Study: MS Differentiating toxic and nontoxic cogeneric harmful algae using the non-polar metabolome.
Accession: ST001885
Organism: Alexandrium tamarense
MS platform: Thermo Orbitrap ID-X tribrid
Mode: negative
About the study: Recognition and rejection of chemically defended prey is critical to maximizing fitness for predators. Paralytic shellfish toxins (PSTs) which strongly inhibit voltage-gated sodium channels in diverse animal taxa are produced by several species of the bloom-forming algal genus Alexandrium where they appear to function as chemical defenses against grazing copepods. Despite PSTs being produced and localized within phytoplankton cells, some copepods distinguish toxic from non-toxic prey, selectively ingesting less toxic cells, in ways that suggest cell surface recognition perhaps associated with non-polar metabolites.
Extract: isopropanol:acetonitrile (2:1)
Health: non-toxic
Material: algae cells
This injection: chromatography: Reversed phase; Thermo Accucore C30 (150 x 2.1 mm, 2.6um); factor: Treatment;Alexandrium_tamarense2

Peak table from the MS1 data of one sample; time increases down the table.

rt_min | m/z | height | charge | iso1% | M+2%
0.81 | 399.127 | 3.0e5 | - | - | -
0.81 | 379.116 | 2.9e5 | - | - | -
0.81 | 375.121 | 2.6e5 | - | - | -
0.81 | 389.137 | 2.6e5 | - | - | -
0.81 | 333.111 | 2.6e5 | - | - | -
0.81 | 487.306 | 2.6e5 | - | - | -
0.81 | 437.159 | 2.3e5 | - | - | -
0.81 | 431.154 | 2.3e5 | - | - | -
0.81 | 403.153 | 2.2e5 | - | - | -
0.81 | 301.129 | 2.2e5 | - | - | -
0.81 | 295.077 | 2.2e5 | - | - | -
0.81 | 401.107 | 2.1e5 | - | - | -
0.81 | 347.126 | 2.0e5 | - | - | -
0.81 | 499.144 | 1.9e5 | - | - | -
0.81 | 381.132 | 1.9e5 | - | - | -
0.81 | 433.118 | 1.9e5 | - | - | -
0.81 | 443.117 | 1.8e5 | - | - | -
0.81 | 415.122 | 1.8e5 | - | - | -
0.81 | 367.153 | 1.8e5 | - | - | -
0.81 | 353.118 | 1.7e5 | - | - | -
0.81 | 309.111 | 1.7e5 | - | - | -
0.81 | 237.044 | 1.7e5 | - | - | -
0.81 | 337.124 | 1.5e5 | - | - | -
0.81 | 319.095 | 1.5e5 | - | - | -
0.81 | 357.116 | 1.4e5 | - | - | -
0.81 | 481.133 | 1.4e5 | - | - | -
0.82 | 429.138 | 7.7e5 | 1 | 15 | -
0.82 | 441.138 | 7.5e5 | 1 | 21 | -
0.82 | 393.168 | 7.1e5 | 1 | 24 | 32
0.82 | 443.154 | 6.5e5 | 1 | 20 | -
0.82 | 471.185 | 6.5e5 | 1 | 31 | -
0.82 | 421.164 | 5.3e5 | - | - | -
0.82 | 455.154 | 5.3e5 | 1 | 31 | -
0.82 | 377.137 | 4.5e5 | - | - | -
0.82 | 297.134 | 4.4e5 | - | - | -
0.82 | 427.159 | 4.3e5 | - | - | -
0.82 | 379.153 | 4.2e5 | - | - | -
0.82 | 409.164 | 4.2e5 | - | - | -
0.82 | 425.143 | 3.7e5 | - | - | -
0.82 | 433.164 | 3.3e5 | - | - | -
0.82 | 453.138 | 3.3e5 | - | - | -
0.82 | 541.192 | 3.1e5 | - | - | -
0.82 | 479.206 | 2.9e5 | - | - | -
0.82 | 527.176 | 2.8e5 | - | - | -
0.82 | 463.175 | 2.7e5 | - | - | -
0.82 | 529.191 | 2.7e5 | - | - | -
0.82 | 405.132 | 2.6e5 | - | - | -
0.82 | 275.824 | 2.4e5 | - | - | -
0.82 | 353.137 | 2.4e5 | - | - | -
0.82 | 273.828 | 2.4e5 | - | - | -
0.82 | 513.160 | 2.4e5 | - | - | -
0.82 | 349.106 | 2.2e5 | - | - | -
0.82 | 553.192 | 2.1e5 | - | - | -
0.82 | 445.133 | 2.1e5 | - | - | -
0.82 | 461.195 | 2.0e5 | - | - | -
0.82 | 361.106 | 1.9e5 | - | - | -
0.82 | 523.181 | 1.9e5 | - | - | -
0.82 | 351.139 | 1.9e5 | - | - | -
0.82 | 395.148 | 1.9e5 | - | - | -
0.82 | 459.149 | 1.9e5 | - | - | -
0.82 | 495.149 | 1.8e5 | - | - | -
0.82 | 435.143 | 1.7e5 | - | - | -
0.82 | 331.140 | 1.6e5 | - | - | -
0.82 | 489.190 | 1.5e5 | - | - | -
0.82 | 557.185 | 1.5e5 | - | - | -
0.82 | 425.107 | 1.5e5 | - | - | -
0.82 | 481.185 | 1.4e5 | - | - | -
0.83 | 485.165 | 8.1e5 | 1 | 24 | -
0.83 | 407.148 | 5.9e5 | - | - | -
0.83 | 325.129 | 5.6e5 | - | - | -
0.83 | 407.184 | 4.3e5 | - | - | -
0.83 | 391.153 | 4.2e5 | - | - | -
0.83 | 205.840 | 4.0e5 | - | - | -
0.83 | 467.154 | 3.8e5 | - | - | -
0.83 | 283.119 | 3.8e5 | - | - | -
0.83 | 435.180 | 3.7e5 | - | - | -
0.83 | 207.837 | 3.6e5 | - | - | -
0.83 | 511.181 | 3.6e5 | - | - | -
0.83 | 465.190 | 3.6e5 | - | - | -
0.83 | 497.165 | 3.5e5 | - | - | -
0.83 | 411.127 | 3.1e5 | - | - | -
0.83 | 405.169 | 3.1e5 | - | - | -
0.83 | 481.170 | 2.9e5 | - | - | -
0.83 | 423.161 | 2.8e5 | - | - | -
0.83 | 515.176 | 2.8e5 | - | - | -
0.83 | 541.228 | 2.7e5 | - | - | -
0.83 | 427.198 | 2.5e5 | - | - | -
0.83 | 363.158 | 2.5e5 | - | - | -
0.83 | 449.159 | 2.4e5 | - | - | -
0.83 | 239.093 | 2.4e5 | - | - | -
0.83 | 467.206 | 2.4e5 | - | - | -
0.83 | 457.208 | 2.4e5 | - | - | -
0.83 | 521.217 | 2.2e5 | - | - | -
0.83 | 397.112 | 2.1e5 | - | - | -
0.83 | 381.168 | 2.0e5 | - | - | -
0.83 | 383.096 | 2.0e5 | - | - | -
0.83 | 457.193 | 2.0e5 | - | - | -
0.83 | 469.133 | 1.9e5 | - | - | -
0.83 | 241.109 | 1.9e5 | - | - | -
0.83 | 439.159 | 1.7e5 | - | - | -
0.83 | 375.158 | 1.7e5 | - | - | -
0.83 | 379.134 | 1.7e5 | - | - | -
0.83 | 495.186 | 1.6e5 | - | - | -
0.83 | 413.106 | 1.6e5 | - | - | -
0.83 | 507.201 | 1.6e5 | - | - | -
0.83 | 425.159 | 1.5e5 | - | - | -
0.83 | 391.116 | 1.5e5 | - | - | -
0.83 | 519.201 | 1.4e5 | - | - | -
0.83 | 393.122 | 1.4e5 | - | - | -
0.84 | 499.181 | 6.8e5 | 1 | 24 | -
0.84 | 413.143 | 5.5e5 | - | - | -
0.84 | 643.398 | 5.3e5 | - | - | -
0.84 | 449.195 | 4.3e5 | - | - | -
0.84 | 543.207 | 4.3e5 | - | - | -
0.84 | 457.170 | 4.3e5 | - | - | -
0.84 | 469.170 | 4.3e5 | - | - | -
0.84 | 487.181 | 3.8e5 | - | - | -
0.84 | 483.186 | 3.8e5 | - | - | -
0.84 | 513.196 | 3.7e5 | - | - | -
0.84 | 529.228 | 2.9e5 | - | - | -
0.84 | 569.221 | 2.8e5 | - | - | -
0.84 | 555.205 | 2.7e5 | - | - | -
0.84 | 447.180 | 2.7e5 | - | - | -
0.84 | 437.195 | 2.5e5 | - | - | -
0.84 | 409.145 | 2.3e5 | - | - | -
0.84 | 369.155 | 2.3e5 | - | - | -
0.84 | 259.119 | 2.2e5 | - | - | -
0.84 | 437.143 | 1.9e5 | - | - | -
0.84 | 567.205 | 1.9e5 | - | - | -
0.84 | 387.127 | 1.8e5 | - | - | -
0.84 | 497.335 | 1.8e5 | - | - | -
0.84 | 604.333 | 1.8e5 | - | - | -
0.84 | 285.135 | 1.8e5 | - | - | -
0.84 | 681.372 | 1.8e5 | - | - | -
0.84 | 253.109 | 1.8e5 | - | - | -
0.84 | 487.144 | 1.6e5 | - | - | -
0.84 | 160.983 | 1.5e5 | - | - | -
0.84 | 417.169 | 1.5e5 | - | - | -
0.84 | 269.104 | 1.4e5 | - | - | -
0.84 | 583.200 | 1.4e5 | - | - | -
0.84 | 369.116 | 1.4e5 | - | - | -
0.84 | 361.150 | 1.4e5 | - | - | -
0.85 | 193.816 | 7.7e5 | - | - | -
0.85 | 724.506 | 3.5e5 | - | - | -
0.85 | 485.201 | 3.3e5 | - | - | -
0.85 | 525.196 | 3.1e5 | - | - | -
0.85 | 501.196 | 3.0e5 | - | - | -
0.85 | 557.221 | 2.9e5 | - | - | -
0.85 | 451.211 | 2.8e5 | - | - | -
0.85 | 571.200 | 2.7e5 | - | - | -
0.85 | 515.212 | 2.5e5 | - | - | -
0.85 | 501.160 | 2.5e5 | - | - | -
0.85 | 419.148 | 2.4e5 | - | - | -
0.85 | 585.253 | 2.2e5 | - | - | -
0.85 | 451.175 | 2.2e5 | - | - | -
0.85 | 419.184 | 2.2e5 | - | - | -
0.85 | 601.248 | 2.1e5 | - | - | -
0.85 | 583.237 | 2.0e5 | - | - | -
0.85 | 599.232 | 1.9e5 | - | - | -
0.85 | 489.235 | 1.9e5 | - | - | -
0.85 | 405.213 | 1.7e5 | - | - | -
0.85 | 187.083 | 1.5e5 | - | - | -
0.85 | 587.270 | 1.5e5 | - | - | -
0.85 | 287.114 | 1.5e5 | - | - | -
0.85 | 431.185 | 1.4e5 | - | - | -
0.85 | 241.758 | 1.4e5 | - | - | -
0.85 | 489.196 | 1.4e5 | - | - | -
0.86 | 155.865 | 9.5e5 | - | - | -
0.86 | 345.155 | 2.8e5 | - | - | -
0.86 | 545.223 | 2.6e5 | - | - | -
0.86 | 497.202 | 2.4e5 | - | - | -
0.86 | 711.469 | 2.4e5 | - | - | -
0.86 | 645.395 | 2.1e5 | - | - | -
0.86 | 539.212 | 1.9e5 | - | - | -
0.86 | 531.207 | 1.8e5 | - | - | -
0.86 | 431.148 | 1.6e5 | - | - | -
0.87 | 483.149 | 6.8e5 | 1 | 19 | -
0.87 | 403.197 | 4.6e5 | - | - | -
0.87 | 397.187 | 3.8e5 | - | - | -
0.87 | 327.145 | 3.1e5 | - | - | -
0.87 | 441.213 | 3.1e5 | - | - | -
0.87 | 515.251 | 2.9e5 | - | - | -
0.87 | 679.375 | 2.9e5 | - | - | -
0.87 | 387.166 | 2.7e5 | - | - | -
0.87 | 421.200 | 2.7e5 | - | - | -
0.87 | 173.435 | 2.6e5 | - | - | -
0.87 | 473.165 | 2.6e5 | - | - | -
0.87 | 447.224 | 2.5e5 | - | - | -
0.87 | 431.193 | 2.5e5 | - | - | -
0.87 | 375.202 | 2.3e5 | - | - | -
0.87 | 441.175 | 2.2e5 | - | - | -
0.87 | 391.189 | 2.2e5 | - | - | -
0.87 | 317.124 | 2.1e5 | - | - | -
0.87 | 511.217 | 2.1e5 | - | - | -
0.87 | 585.216 | 2.0e5 | - | - | -
0.87 | 453.175 | 1.9e5 | - | - | -
0.87 | 439.198 | 1.9e5 | - | - | -
0.87 | 545.262 | 1.8e5 | - | - | -
0.87 | 561.291 | 1.8e5 | - | - | -
0.87 | 473.202 | 1.7e5 | - | - | -
0.87 | 213.113 | 1.6e5 | - | - | -
0.87 | 419.229 | 1.6e5 | - | - | -
0.87 | 295.119 | 1.5e5 | - | - | -
0.87 | 439.174 | 1.5e5 | - | - | -
0.87 | 615.227 | 1.4e5 | - | - | -
0.88 | 723.503 | 8.9e5 | - | - | -
0.88 | 689.404 | 6.1e5 | 1 | 38 | 38
0.88 | 509.165 | 5.6e5 | - | - | -
0.88 | 343.176 | 5.0e5 | - | - | -
0.88 | 527.212 | 4.8e5 | 1 | 25 | -
0.88 | 459.224 | 4.8e5 | - | - | -
0.88 | 429.213 | 4.7e5 | - | - | -
0.88 | 385.166 | 4.6e5 | - | - | -
0.88 | 661.338 | 4.5e5 | 1 | 37 | -
0.88 | 243.180 | 4.4e5 | - | - | -
0.88 | 371.171 | 4.3e5 | - | - | -
0.88 | 415.198 | 4.3e5 | - | - | -
0.88 | 299.150 | 4.0e5 | - | - | -
0.88 | 399.202 | 4.0e5 | - | - | -
0.88 | 297.171 | 3.7e5 | - | - | -
0.88 | 357.155 | 3.1e5 | - | - | -
0.88 | 257.104 | 3.0e5 | - | - | -
0.88 | 499.217 | 2.9e5 | - | - | -
0.88 | 271.119 | 2.8e5 | - | - | -
0.88 | 423.179 | 2.8e5 | - | - | -
0.88 | 317.160 | 2.8e5 | - | - | -
0.88 | 315.145 | 2.7e5 | - | - | -
0.88 | 383.171 | 2.6e5 | - | - | -
0.88 | 491.206 | 2.5e5 | - | - | -
0.88 | 517.191 | 2.4e5 | - | - | -
0.88 | 271.156 | 2.4e5 | - | - | -
0.88 | 313.129 | 2.4e5 | - | - | -
0.88 | 255.124 | 2.3e5 | - | - | -
0.88 | 431.172 | 2.2e5 | - | - | -
0.88 | 463.211 | 2.2e5 | - | - | -
0.88 | 359.150 | 2.2e5 | - | - | -
0.88 | 257.140 | 2.1e5 | - | - | -
0.88 | 433.200 | 2.1e5 | - | - | -
0.88 | 323.150 | 2.1e5 | - | - | -
0.88 | 339.144 | 2.1e5 | - | - | -
0.88 | 477.190 | 2.1e5 | - | - | -
0.88 | 389.182 | 2.0e5 | - | - | -
0.88 | 154.869 | 2.0e5 | - | - | -
0.88 | 527.251 | 2.0e5 | - | - | -
0.88 | 227.129 | 2.0e5 | - | - | -
0.88 | 243.756 | 1.9e5 | - | - | -
0.88 | 337.166 | 1.9e5 | - | - | -
0.88 | 543.245 | 1.8e5 | - | - | -
0.88 | 535.233 | 1.8e5 | - | - | -
0.88 | 157.863 | 1.8e5 | - | - | -
0.88 | 1094.766 | 1.7e5 | - | - | -
0.88 | 555.280 | 1.7e5 | - | - | -
0.88 | 288.937 | 1.7e5 | - | - | -
0.88 | 677.332 | 1.6e5 | - | - | -
0.88 | 361.186 | 1.6e5 | - | - | -
0.88 | 539.176 | 1.6e5 | - | - | -
0.88 | 443.193 | 1.6e5 | - | - | -
0.88 | 629.317 | 1.6e5 | - | - | -
0.88 | 613.247 | 1.6e5 | - | - | -
0.88 | 355.139 | 1.5e5 | - | - | -
0.88 | 395.171 | 1.5e5 | - | - | -
0.88 | 453.190 | 1.5e5 | - | - | -
0.88 | 199.098 | 1.4e5 | - | - | -
0.88 | 483.224 | 1.4e5 | - | - | -
0.88 | 385.150 | 1.4e5 | - | - | -
0.88 | 463.219 | 1.4e5 | - | - | -
0.89 | 387.202 | 4.1e5 | - | - | -
0.89 | 385.187 | 3.9e5 | - | - | -
0.89 | 373.187 | 3.7e5 | - | - | -
0.89 | 473.240 | 3.5e5 | - | - | -
0.89 | 445.245 | 3.3e5 | - | - | -
0.89 | 327.181 | 3.2e5 | - | - | -
0.89 | 313.166 | 3.2e5 | - | - | -
0.89 | 401.182 | 3.2e5 | - | - | -
0.89 | 355.176 | 3.1e5 | - | - | -
0.89 | 644.401 | 2.7e5 | - | - | -
0.89 | 331.176 | 2.7e5 | - | - | -
0.89 | 517.266 | 2.6e5 | - | - | -
0.89 | 571.237 | 2.6e5 | - | - | -
0.89 | 353.160 | 2.6e5 | - | - | -
0.89 | 343.139 | 2.4e5 | - | - | -
0.89 | 632.365 | 2.4e5 | - | - | -
0.89 | 325.166 | 2.3e5 | - | - | -
0.89 | 435.216 | 2.3e5 | - | - | -
0.89 | 767.459 | 2.2e5 | - | - | -
0.89 | 511.256 | 2.1e5 | - | - | -
0.89 | 455.191 | 2.1e5 | - | - | -
0.89 | 381.192 | 2.1e5 | - | - | -
0.89 | 491.243 | 2.0e5 | - | - | -
0.89 | 373.150 | 2.0e5 | - | - | -
0.89 | 195.103 | 1.7e5 | - | - | -
0.89 | 475.211 | 1.6e5 | - | - | -
0.89 | 520.350 | 1.5e5 | - | - | -
0.89 | 295.155 | 1.5e5 | - | - | -
0.89 | 493.185 | 1.5e5 | - | - | -
0.89 | 597.253 | 1.4e5 | - | - | -
0.89 | 557.259 | 1.4e5 | - | - | -
0.89 | 583.275 | 1.4e5 | - | - | -
0.89 | 287.150 | 1.4e5 | - | - | -
0.90 | 283.155 | 3.5e5 | - | - | -
0.90 | 445.208 | 3.5e5 | - | - | -
0.90 | 341.160 | 3.3e5 | - | - | -
0.90 | 165.837 | 3.2e5 | - | - | -
0.90 | 163.840 | 3.1e5 | - | - | -
0.90 | 455.229 | 2.9e5 | - | - | -
0.90 | 1009.705 | 2.8e5 | 1 | 63 | -
0.90 | 273.135 | 2.7e5 | - | - | -
0.90 | 543.282 | 2.7e5 | - | - | -
0.90 | 353.197 | 2.7e5 | - | - | -
0.90 | 243.124 | 2.7e5 | - | - | -
0.90 | 709.453 | 2.7e5 | - | - | -
0.90 | 501.235 | 2.7e5 | - | - | -
0.90 | 475.219 | 2.5e5 | - | - | -
0.90 | 507.238 | 2.5e5 | - | - | -
0.90 | 311.150 | 2.4e5 | - | - | -
0.90 | 513.233 | 2.3e5 | - | - | -
0.90 | 375.166 | 2.2e5 | - | - | -
0.90 | 433.208 | 2.0e5 | - | - | -
0.90 | 419.192 | 2.0e5 | - | - | -
0.90 | 377.173 | 1.9e5 | - | - | -
0.90 | 519.282 | 1.9e5 | - | - | -
0.90 | 505.266 | 1.8e5 | - | - | -
0.90 | 395.184 | 1.7e5 | - | - | -
0.90 | 553.228 | 1.7e5 | - | - | -
0.90 | 525.271 | 1.6e5 | - | - | -
0.90 | 517.229 | 1.5e5 | - | - | -
0.90 | 299.114 | 1.5e5 | - | - | -
0.90 | 521.254 | 1.4e5 | - | - | -
0.90 | 475.175 | 1.4e5 | - | - | -
0.90 | 357.192 | 6.5e5 | - | - | -
0.90 | 443.229 | 4.7e5 | - | - | -
0.90 | 431.229 | 4.4e5 | - | - | -
0.90 | 401.218 | 4.3e5 | - | - | -
0.90 | 241.145 | 4.2e5 | - | - | -
0.90 | 359.171 | 3.5e5 | - | - | -
0.90 | 732.435 | 3.0e5 | - | - | -
0.90 | 499.256 | 3.0e5 | - | - | -
0.90 | 471.224 | 3.0e5 | - | - | -
0.90 | 413.182 | 2.7e5 | - | - | -
0.90 | 723.339 | 2.6e5 | 1 | 46 | -
0.90 | 493.222 | 2.3e5 | - | - | -
0.90 | 367.176 | 2.2e5 | - | - | -
0.90 | 461.240 | 2.2e5 | - | - | -
0.90 | 477.227 | 2.1e5 | - | - | -
0.90 | 329.197 | 2.1e5 | - | - | -
0.90 | 201.113 | 2.0e5 | - | - | -
0.90 | 417.177 | 2.0e5 | - | - | -
0.90 | 505.222 | 2.0e5 | - | - | -
0.90 | 555.242 | 1.9e5 | - | - | -
0.90 | 403.234 | 1.9e5 | - | - | -
0.90 | 855.511 | 1.8e5 | - | - | -
0.90 | 531.246 | 1.7e5 | - | - | -
0.90 | 549.249 | 1.7e5 | - | - | -
0.90 | 287.187 | 1.6e5 | - | - | -
0.90 | 415.160 | 1.6e5 | - | - | -
0.90 | 417.250 | 1.6e5 | - | - | -
0.90 | 539.287 | 1.4e5 | - | - | -
0.90 | 479.242 | 1.4e5 | - | - | -
0.91 | 385.223 | 7.0e5 | 1 | 25 | -
0.91 | 255.161 | 4.6e5 | - | - | -
0.91 | 487.256 | 4.0e5 | - | - | -
0.91 | 329.160 | 3.6e5 | - | - | -
0.91 | 417.213 | 3.2e5 | - | - | -
0.91 | 369.192 | 3.1e5 | - | - | -
0.91 | 411.202 | 3.1e5 | - | - | -
0.91 | 301.166 | 2.9e5 | - | - | -
0.91 | 323.186 | 2.8e5 | - | - | -
0.91 | 339.181 | 2.8e5 | - | - | -
0.91 | 359.207 | 2.8e5 | - | - | -
0.91 | 469.245 | 2.6e5 | - | - | -
0.91 | 513.272 | 2.5e5 | - | - | -
0.91 | 529.267 | 2.5e5 | - | - | -
0.91 | 533.262 | 2.3e5 | - | - | -
0.91 | 350.126 | 2.3e5 | - | - | -
0.91 | 531.282 | 2.3e5 | - | - | -
0.91 | 475.256 | 2.1e5 | - | - | -
0.91 | 269.140 | 2.1e5 | - | - | -
0.91 | 395.208 | 2.0e5 | - | - | -
0.91 | 345.191 | 2.0e5 | - | - | -
0.91 | 585.291 | 1.9e5 | - | - | -
0.91 | 606.264 | 1.8e5 | - | - | -
0.91 | 497.240 | 1.7e5 | - | - | -
0.91 | 615.302 | 1.7e5 | - | - | -
0.91 | 453.213 | 1.7e5 | - | - | -
0.91 | 255.823 | 1.7e5 | - | - | -
0.91 | 257.820 | 1.7e5 | - | - | -
0.91 | 477.235 | 1.6e5 | - | - | -
0.91 | 326.205 | 1.6e5 | - | - | -
0.91 | 489.227 | 1.4e5 | - | - | -
0.91 | 263.129 | 1.4e5 | - | - | -
0.91 | 467.229 | 1.4e5 | - | - | -
0.91 | 446.248 | 1.4e5 | - | - | -
0.92 | 299.187 | 7.4e5 | 1 | 23 | -
0.92 | 413.218 | 5.0e5 | - | - | -
0.92 | 415.234 | 4.3e5 | 1 | 38 | -
0.92 | 309.135 | 3.2e5 | - | - | -
0.92 | 707.344 | 3.1e5 | 1 | 47 | -
0.92 | 503.251 | 2.5e5 | - | - | -
0.92 | 215.129 | 2.4e5 | - | - | -
0.92 | 527.287 | 2.3e5 | - | - | -
